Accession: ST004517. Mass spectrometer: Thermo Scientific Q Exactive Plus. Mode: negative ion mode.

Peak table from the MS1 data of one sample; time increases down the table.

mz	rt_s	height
453.2322	728	6.7e5
497.3487	728	6.6e5
513.2531	728	3.1e5
449.1617	728	3.0e5
253.1448	728	1.6e5
571.2948	728	1.2e5
545.3159	728	1.2e5
591.3471	728	1.1e5
270.2077	728	9.8e4
397.2597	728	9.4e4
538.3211	729	6.1e5
463.3068	729	5.6e5
223.1342	729	2.2e5
535.3642	729	1.7e5
285.2074	729	1.4e5
495.2791	729	1.1e5
255.1605	730	3.3e5
401.1641	730	3.3e5
214.8802	730	1.9e5
368.1903	730	1.5e5
461.2914	730	9.2e4
329.2336	730	5.7e5
187.8611	730	3.3e5
189.8582	730	2.1e5
393.2285	730	1.3e5
583.2925	730	1.3e5
563.1767	730	1.0e5
197.8081	730	9.8e4
422.3126	731	3.0e5
295.1161	731	2.4e5
459.2731	731	1.5e5
537.2162	731	1.5e5
312.1067	731	1.4e5
449.3275	731	1.3e5
533.3106	731	1.3e5
651.1928	731	9.8e4
651.3685	731	9.5e4
327.0539	731	9.3e4
695.2195	731	9.3e4
550.3390	731	9.2e4
391.2853	732	4.8e5
481.3174	732	1.4e5
799.5957	732	4.2e5
511.3277	732	4.0e5
797.4196	732	3.8e5
328.1621	732	2.2e5
301.6275	732	1.3e5
657.3317	732	1.2e5
528.3180	732	9.7e4
379.0762	733	8.6e5
442.0719	733	7.2e5
468.2601	733	4.5e5
835.5582	733	3.5e5
464.0930	733	3.4e5
635.4159	733	2.9e5
553.3201	733	1.8e5
187.1340	733	1.7e5
90.3970	733	7.3e5
353.0828	733	7.1e5
203.8934	733	6.9e5
90.9552	733	6.2e5
113.3227	733	5.4e5
525.2164	733	5.3e5
90.8424	733	5.1e5
513.2531	733	4.6e5
593.1306	733	4.2e5
101.8213	733	3.6e5
204.1443	733	3.6e5
905.6337	733	3.5e5
454.2626	733	3.3e5
743.4736	733	3.1e5
452.9662	733	2.9e5
407.0119	733	2.6e5
859.5550	733	2.6e5
375.1849	733	2.4e5
134.8650	733	2.2e5
441.1943	733	1.6e5
113.5736	733	1.4e5
505.2579	733	1.3e5
359.2810	733	1.1e5
479.3014	734	5.8e5
851.5928	734	4.2e5
873.6608	734	4.0e5
95.8383	734	3.3e5
452.9740	734	2.5e5
548.2088	734	1.9e5
408.1528	734	1.7e5
96.9593	734	1.6e5
439.2706	734	1.5e5
495.2424	734	1.5e5
868.5288	734	1.5e5
497.3113	734	1.5e5
215.9938	734	1.0e5
915.5455	735	2.0e5
483.2967	735	1.8e5
869.5355	735	1.4e5
499.2008	735	7.3e5
507.2054	735	5.4e5
377.2336	735	3.4e5
84.0077	735	2.6e5
465.3046	736	2.4e5
509.3120	736	2.4e5
481.2805	736	1.0e5
637.1560	737	7.4e5
553.2108	737	3.9e5
416.1986	737	2.4e5
361.2793	737	1.8e5
301.6275	737	1.4e5
387.1486	737	1.3e5
840.6079	737	9.2e4
257.1761	738	9.8e5
371.0773	738	9.5e5
499.3102	738	8.8e5
382.2060	738	2.2e5
492.3332	738	1.2e5
557.3152	739	4.8e5
999.6453	739	4.2e5
537.3256	739	2.4e5
447.3119	739	2.1e5
269.1761	739	1.7e5
514.2781	739	1.6e5
571.2951	739	1.5e5
121.0293	739	1.4e5
543.2561	739	1.2e5
431.1711	739	9.4e4
459.2730	739	8.5e5
529.2844	739	8.0e5
783.4401	739	7.2e5
476.3014	739	5.4e5
859.6806	739	4.8e5
514.3384	739	4.3e5
821.5789	739	4.0e5
536.3591	739	2.7e5
553.3588	739	1.8e5
509.2940	739	1.2e5
487.3197	739	1.2e5
329.2335	739	1.1e5
463.2710	739	9.1e4
146.9660	740	8.2e5
417.2649	740	4.5e5
313.2387	740	3.0e5
449.3276	740	2.3e5
360.2759	741	8.2e5
571.0858	741	3.4e5
327.2179	741	2.4e5
511.3098	741	1.3e5
585.3850	741	9.1e4
187.8611	742	3.4e5
523.3280	742	3.0e5
162.8392	742	2.3e5
160.8421	742	2.3e5
583.2924	742	1.7e5
101.9808	742	1.5e5
214.8802	742	1.2e5
923.6464	742	1.1e5
197.8080	742	1.1e5
467.2475	742	4.9e5
477.3220	742	2.3e5
455.2479	742	2.1e5
436.3066	742	1.8e5
533.3487	742	1.1e5
589.3036	743	4.5e5
1107.6533	743	2.2e5
487.3432	743	1.3e5
1185.4804	744	7.8e5
691.2436	744	6.0e5
999.6455	744	5.3e5
379.0763	744	5.0e5
447.0835	744	3.3e5
637.1565	744	3.2e5
132.8679	744	3.1e5
378.1923	744	2.0e5
607.1097	744	1.8e5
442.0721	744	1.8e5
661.1172	744	1.5e5
464.0927	744	1.4e5
681.1817	744	1.3e5
356.1718	744	1.2e5
627.2954	744	6.9e5
637.3242	744	3.3e5
1043.7102	744	2.3e5
695.1616	744	1.7e5
131.5194	744	1.4e5
479.3018	744	1.3e5
486.0944	744	1.3e5
725.2098	744	1.2e5
429.2319	744	1.2e5
147.8313	744	1.2e5
417.2315	744	1.1e5
257.1761	745	3.3e5
633.4013	745	1.8e5
1123.4461	745	1.1e5
466.3258	745	1.0e5
769.2570	745	9.3e4
698.3163	745	9.3e4
1167.4709	745	9.2e4
435.2753	746	1.1e6
490.3538	746	9.2e5
727.1876	746	6.1e5
771.2364	746	5.8e5
506.0845	746	5.7e5
520.3646	746	5.4e5
815.2636	746	5.1e5
389.2694	746	4.1e5
903.3450	746	3.8e5
947.3559	746	3.4e5
991.3836	746	2.9e5
463.3066	746	2.9e5
1035.4118	746	2.5e5
528.1053	746	2.3e5
523.3100	746	2.1e5
739.1880	746	2.0e5
535.2005	746	1.9e5
1079.4192	746	1.8e5
983.6457	746	1.7e5
797.5821	746	1.5e5
371.1170	746	1.5e5
511.2737	746	1.4e5
681.2879	746	1.3e5
457.2575	746	1.1e5
1047.4121	746	1.1e5
1091.4185	746	9.7e4
859.3162	747	3.9e5
651.1353	747	2.9e5
827.2646	747	1.7e5
871.3175	747	1.7e5
783.2368	747	1.6e5
535.2915	747	1.5e5
959.3568	747	1.4e5
631.3414	747	1.3e5
915.3461	747	1.3e5
1003.3837	747	9.8e4
507.3329	747	9.1e4
305.1760	748	3.8e5
465.3223	748	3.7e5
191.1079	748	2.1e5
351.1816	748	1.8e5
233.1036	748	1.1e5
311.2230	748	8.8e5
567.2998	748	2.9e5
449.3273	748	2.4e5
513.3259	748	2.0e5
187.8611	748	1.7e5
423.2751	748	1.5e5
189.8582	748	1.0e5
481.2633	749	1.9e5
441.2860	749	1.2e5
160.8421	749	1.2e5
520.3278	749	9.4e4
481.3173	750	6.8e5
433.2597	750	6.4e5
506.3488	750	5.8e5
395.2440	750	2.3e5
155.8743	750	1.7e5
408.1852	750	1.6e5
387.2540	750	1.2e5
781.4243	750	1.2e5
102.9488	750	1.1e5
239.1655	750	1.1e5
357.1381	751	6.5e5
399.3230	751	4.8e5
101.9809	751	4.8e5
327.0877	751	3.4e5
462.3226	751	2.5e5
447.2758	751	1.4e5
381.2262	751	1.2e5
535.3281	751	8.8e4
389.2698	752	3.1e5
465.2317	752	1.5e5
168.9868	752	1.4e5
258.9160	752	1.3e5
583.2922	752	1.1e5
235.9263	752	1.1e5
345.2107	752	1.0e5
190.9286	753	9.2e5
753.4289	753	2.5e5
124.0016	753	2.0e5
185.9497	753	1.9e5
421.0907	753	1.4e5
479.2475	753	7.8e5
447.3118	753	5.7e5
315.2543	753	3.4e5
583.2566	753	3.4e5
84.9907	753	1.6e5
307.1918	754	1.9e5
533.3103	754	1.8e5
811.4209	754	1.5e5
121.0296	754	1.2e5
447.0834	754	3.6e5
527.2601	754	1.6e5
550.3392	754	1.5e5
502.1125	754	1.0e5
454.2805	755	1.1e6
87.1781	755	1.1e6
507.1017	755	1.0e6
481.3536	755	8.6e5
525.2169	755	6.6e5
537.2162	755	6.3e5
427.2625	755	5.5e5
511.0960	755	4.8e5
499.3098	755	4.7e5
425.1187	755	4.5e5
799.5964	755	4.3e5
883.5544	755	4.2e5
506.0846	755	3.7e5
857.6650	755	3.6e5
528.1055	755	3.4e5
570.0968	755	2.6e5
550.1075	755	2.4e5
446.2377	755	2.2e5
415.3178	755	2.0e5
578.2184	755	2.0e5
491.2109	755	1.7e5
109.3239	755	1.6e5
498.2832	755	1.6e5
409.2969	755	1.4e5
551.3054	755	1.2e5
379.2491	755	9.4e4
519.2430	755	9.1e4
467.3012	756	7.6e5
847.5889	756	3.6e5
421.2960	756	3.3e5
305.1759	756	3.1e5
513.3248	756	2.7e5
232.9314	756	1.4e5
573.1814	756	1.4e5
491.3010	756	1.4e5
645.3258	756	1.2e5
445.2959	756	1.2e5
169.0256	756	1.1e5
519.3332	756	8.9e4
86.6187	757	9.8e5
506.3485	757	9.4e5
803.5678	757	8.3e5
385.0930	757	7.4e5
801.5521	757	5.7e5
479.3381	757	5.5e5
523.3282	757	5.4e5
463.3067	757	4.1e5
287.2230	757	4.0e5
493.3176	757	3.6e5
425.2462	757	3.4e5
521.2583	757	3.1e5
468.2370	757	3.1e5
449.2912	757	3.0e5
187.9420	757	3.0e5
474.2860	757	2.9e5
764.5441	757	2.7e5
423.2524	757	2.3e5
797.5826	757	2.2e5
343.2128	757	1.8e5
879.5212	757	1.8e5
108.8202	757	1.7e5
576.2028	757	1.6e5
611.4015	757	1.6e5
483.2728	757	1.5e5
557.3150	757	1.5e5
881.5351	757	1.1e5
474.2468	757	1.0e5
512.3313	757	1.0e5
479.2116	757	9.9e4
476.3385	757	9.8e4
527.3050	757	8.8e4
535.2006	758	5.6e5
420.2505	758	5.2e5
345.2106	758	3.3e5
437.2416	758	1.8e5
552.3370	758	1.5e5
311.1689	758	1.5e5
280.1247	758	1.4e5
381.3130	758	1.3e5
374.2443	758	1.2e5
523.3105	758	1.2e5
97.4391	758	1.1e5
509.3484	758	8.9e4
481.1081	758	1.1e6
89.0245	758	4.2e5
544.1039	758	1.9e5
339.0876	758	1.4e5
525.2447	758	1.0e5
146.9661	759	1.1e6
497.2947	759	8.1e5
425.2915	759	1.7e5
617.2948	759	1.4e5
448.1746	759	1.1e5
425.1494	760	9.6e5
464.1601	760	8.0e5
431.1845	760	4.1e5
442.1394	760	3.8e5
265.1813	760	3.1e5
361.1330	760	3.0e5
379.1439	760	1.5e5
470.1954	760	1.4e5
454.2901	760	1.4e5
343.1225	760	1.3e5
493.1367	760	1.0e5
504.0088	760	1.0e5
415.1209	760	9.6e4
481.2633	760	8.9e5
195.1393	760	4.0e5
